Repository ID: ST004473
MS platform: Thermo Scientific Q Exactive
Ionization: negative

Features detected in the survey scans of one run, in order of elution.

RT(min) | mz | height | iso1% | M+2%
9.58 | 120.987 | 3.8e4 | - | -
9.61 | 73.029 | 3.6e5 | - | -
9.61 | 252.083 | 2.3e5 | - | -
9.61 | 276.044 | 1.4e5 | - | -
9.61 | 204.055 | 1.3e5 | - | -
9.61 | 268.122 | 1.2e5 | - | -
9.61 | 294.094 | 1.1e5 | - | -
9.61 | 138.988 | 9.7e4 | - | -
9.61 | 318.055 | 9.1e4 | - | -
9.61 | 115.921 | 8.7e4 | - | -
9.61 | 323.157 | 8.3e4 | - | -
9.61 | 359.150 | 8.1e4 | - | -
9.61 | 250.112 | 6.6e4 | - | -
9.61 | 134.973 | 5.8e4 | - | -
9.61 | 448.196 | 5.8e4 | - | -
9.61 | 307.048 | 5.1e4 | - | -
9.61 | 127.035 | 4.8e4 | - | -
9.61 | 198.075 | 4.5e4 | - | -
9.61 | 334.086 | 4.4e4 | - | -
9.61 | 94.951 | 4.0e4 | - | -
9.63 | 131.139 | 2.4e5 | - | -
9.63 | 214.070 | 2.4e5 | - | -
9.63 | 188.046 | 2.2e5 | - | -
9.63 | 246.066 | 2.1e5 | - | -
9.63 | 377.123 | 1.9e5 | 11 | 65
9.63 | 136.863 | 1.2e5 | - | -
9.63 | 128.072 | 7.8e4 | - | -
9.63 | 246.028 | 7.1e4 | - | -
9.63 | 114.936 | 6.5e4 | - | -
9.63 | 365.167 | 6.5e4 | - | -
9.63 | 339.200 | 5.7e4 | - | -
9.63 | 399.142 | 4.4e4 | - | -
9.63 | 165.056 | 4.2e4 | - | -
9.63 | 370.080 | 4.2e4 | - | -
9.65 | 288.077 | 3.8e5 | - | -
9.65 | 317.102 | 7.0e4 | - | -
9.65 | 151.061 | 6.6e4 | - | -
9.65 | 342.016 | 6.5e4 | - | -
9.65 | 299.138 | 6.3e4 | - | -
9.65 | 88.997 | 5.7e4 | - | -
9.65 | 144.111 | 5.7e4 | - | -
9.65 | 159.103 | 4.7e4 | - | -
9.65 | 358.048 | 4.4e4 | - | -
9.65 | 138.056 | 4.0e4 | - | -
9.65 | 319.097 | 3.8e4 | - | -
9.65 | 211.992 | 3.6e4 | - | -
9.68 | 272.099 | 1.9e5 | - | -
9.68 | 95.025 | 7.5e4 | - | -
9.68 | 190.043 | 7.2e4 | - | -
9.68 | 147.946 | 6.5e4 | - | -
9.68 | 186.113 | 5.3e4 | - | -
9.68 | 127.997 | 4.9e4 | - | -
9.68 | 192.105 | 4.1e4 | - | -
9.70 | 87.009 | 3.1e5 | - | -
9.70 | 117.056 | 7.6e4 | - | -
9.70 | 185.118 | 7.5e4 | - | -
9.70 | 328.069 | 6.5e4 | - | -
9.72 | 162.020 | 6.9e4 | - | -
9.72 | 328.985 | 4.3e4 | - | -
9.72 | 354.102 | 3.9e4 | - | -
9.72 | 136.016 | 3.7e4 | - | -
9.75 | 121.944 | 4.7e4 | - | -
9.75 | 182.923 | 3.6e4 | - | -
9.77 | 246.981 | 1.4e5 | - | -
9.77 | 133.050 | 1.2e5 | - | -
9.77 | 248.973 | 7.9e4 | - | -
9.77 | 215.129 | 6.1e4 | - | -
9.77 | 148.952 | 5.7e4 | - | -
9.77 | 160.935 | 4.9e4 | - | -
9.77 | 175.985 | 4.3e4 | - | -
9.77 | 122.968 | 4.2e4 | - | -
9.77 | 159.939 | 4.1e4 | - | -
9.80 | 141.071 | 1.4e5 | - | -
9.80 | 158.939 | 1.2e5 | - | -
9.80 | 235.974 | 8.0e4 | - | -
9.80 | 204.913 | 5.6e4 | - | -
9.80 | 303.233 | 5.1e4 | - | -
9.80 | 89.052 | 4.4e4 | - | -
9.80 | 147.066 | 3.8e4 | - | -
9.82 | 161.036 | 4.4e4 | - | -
9.82 | 146.046 | 4.0e4 | - | -
9.84 | 106.041 | 3.8e5 | - | -
9.84 | 301.121 | 7.7e4 | - | -
9.84 | 107.036 | 4.5e4 | - | -
9.87 | 140.964 | 1.7e5 | - | -
9.87 | 310.935 | 4.6e4 | - | -
9.89 | 213.015 | 4.3e4 | - | -
9.89 | 96.009 | 3.9e4 | - | -
9.91 | 105.989 | 3.9e5 | - | -
9.91 | 319.077 | 1.4e5 | - | -
9.91 | 137.024 | 7.8e4 | - | -
9.91 | 294.001 | 7.5e4 | - | -
9.91 | 126.020 | 6.6e4 | - | -
9.91 | 149.041 | 5.7e4 | - | -
9.91 | 264.023 | 5.4e4 | - | -
9.91 | 336.012 | 3.6e4 | - | -
9.94 | 203.023 | 1.7e5 | - | -
9.94 | 223.020 | 1.6e5 | - | -
9.94 | 100.040 | 1.1e5 | - | -
9.94 | 206.002 | 1.1e5 | - | -
9.94 | 236.971 | 1.0e5 | - | -
9.94 | 324.006 | 7.9e4 | - | -
9.94 | 306.033 | 6.6e4 | - | -
9.94 | 244.032 | 4.7e4 | - | -
9.94 | 359.973 | 4.1e4 | - | -
9.94 | 130.072 | 4.0e4 | - | -
9.94 | 312.050 | 3.8e4 | - | -
9.96 | 233.021 | 2.4e5 | - | -
9.96 | 188.036 | 1.4e5 | - | -
9.96 | 149.043 | 1.2e5 | - | -
9.96 | 232.026 | 7.5e4 | - | -
9.96 | 222.012 | 6.1e4 | - | -
9.98 | 143.021 | 1.1e5 | - | -
9.98 | 270.040 | 6.1e4 | - | -
9.98 | 290.056 | 5.2e4 | - | -
10.01 | 148.101 | 2.1e5 | - | -
10.01 | 141.070 | 1.7e5 | - | -
10.01 | 144.030 | 1.3e5 | - | -
10.01 | 176.984 | 5.0e4 | - | -
10.03 | 234.976 | 2.5e5 | 7 | -
10.03 | 202.026 | 1.6e5 | 21 | -
10.03 | 115.004 | 1.3e5 | - | -
10.03 | 220.996 | 6.3e4 | - | -
10.03 | 202.988 | 3.5e4 | - | -
10.06 | 256.996 | 7.2e4 | - | -
10.06 | 283.029 | 4.1e4 | - | -
10.06 | 179.035 | 3.8e4 | - | -
10.08 | 123.989 | 1.3e5 | - | -
10.10 | 141.071 | 1.6e5 | - | -
10.10 | 140.964 | 1.4e5 | - | -
10.10 | 148.102 | 1.3e5 | - | -
10.10 | 143.916 | 6.0e4 | - | -
10.10 | 299.006 | 6.0e4 | - | -
10.10 | 89.052 | 4.0e4 | - | -
10.13 | 280.957 | 4.1e4 | - | -
10.15 | 130.040 | 4.1e5 | - | -
10.15 | 147.987 | 1.2e5 | - | -
10.15 | 222.915 | 5.3e4 | - | -
10.15 | 240.964 | 4.7e4 | - | -
10.15 | 88.998 | 4.6e4 | - | -
10.15 | 228.958 | 3.8e4 | - | -
10.15 | 322.968 | 3.5e4 | - | -
10.18 | 130.040 | 4.0e5 | - | -
10.18 | 181.009 | 3.7e5 | - | -
10.18 | 188.939 | 1.6e5 | - | -
10.18 | 129.020 | 1.3e5 | - | -
10.18 | 199.098 | 1.1e5 | - | -
10.18 | 159.015 | 6.8e4 | - | -
10.20 | 90.971 | 3.4e5 | - | -
10.20 | 174.105 | 3.1e5 | - | -
10.20 | 132.982 | 2.7e5 | - | -
10.20 | 221.951 | 2.4e5 | - | -
10.20 | 254.171 | 1.9e5 | - | -
10.20 | 297.157 | 1.5e5 | - | -
10.20 | 144.975 | 9.6e4 | - | -
10.20 | 134.061 | 9.6e4 | - | -
10.20 | 132.030 | 9.4e4 | - | -
10.20 | 380.164 | 7.9e4 | - | -
10.20 | 261.944 | 7.4e4 | - | -
10.20 | 156.121 | 6.0e4 | - | -
10.20 | 361.156 | 5.8e4 | - | -
10.20 | 122.994 | 3.8e4 | - | -
10.20 | 320.143 | 3.7e4 | - | -
10.20 | 327.916 | 3.6e4 | - | -
10.22 | 201.113 | 1.1e5 | - | -
10.22 | 94.030 | 7.7e4 | - | -
10.22 | 96.960 | 6.3e4 | - | -
10.22 | 152.072 | 4.0e4 | - | -
10.22 | 155.071 | 3.9e4 | - | -
10.25 | 149.047 | 4.1e5 | - | -
10.25 | 116.035 | 2.2e5 | - | -
10.25 | 171.066 | 2.1e5 | - | -
10.25 | 221.067 | 1.7e5 | - | -
10.25 | 127.077 | 1.3e5 | - | -
10.25 | 105.019 | 1.2e5 | - | -
10.25 | 237.092 | 1.2e5 | - | -
10.25 | 108.022 | 1.0e5 | - | -
10.25 | 142.996 | 9.6e4 | - | -
10.25 | 343.072 | 9.0e4 | - | -
10.25 | 182.057 | 5.9e4 | - | -
10.25 | 108.029 | 5.8e4 | - | -
10.25 | 112.041 | 5.7e4 | - | -
10.25 | 192.061 | 5.3e4 | - | -
10.25 | 109.030 | 5.3e4 | - | -
10.25 | 173.057 | 5.1e4 | - | -
10.25 | 218.044 | 5.1e4 | - | -
10.25 | 217.108 | 4.8e4 | - | -
10.25 | 259.057 | 4.7e4 | - | -
10.25 | 159.041 | 4.0e4 | - | -
10.27 | 117.929 | 3.2e5 | 7 | -
10.27 | 99.926 | 2.4e5 | - | -
10.27 | 195.906 | 1.5e5 | - | -
10.27 | 114.934 | 1.4e5 | - | -
10.27 | 272.883 | 9.2e4 | - | -
10.27 | 224.057 | 6.8e4 | - | -
10.27 | 118.927 | 6.7e4 | - | -
10.27 | 171.041 | 5.7e4 | - | -
10.27 | 192.911 | 5.0e4 | - | -
10.27 | 139.043 | 4.2e4 | - | -
10.30 | 348.140 | 2.8e5 | - | -
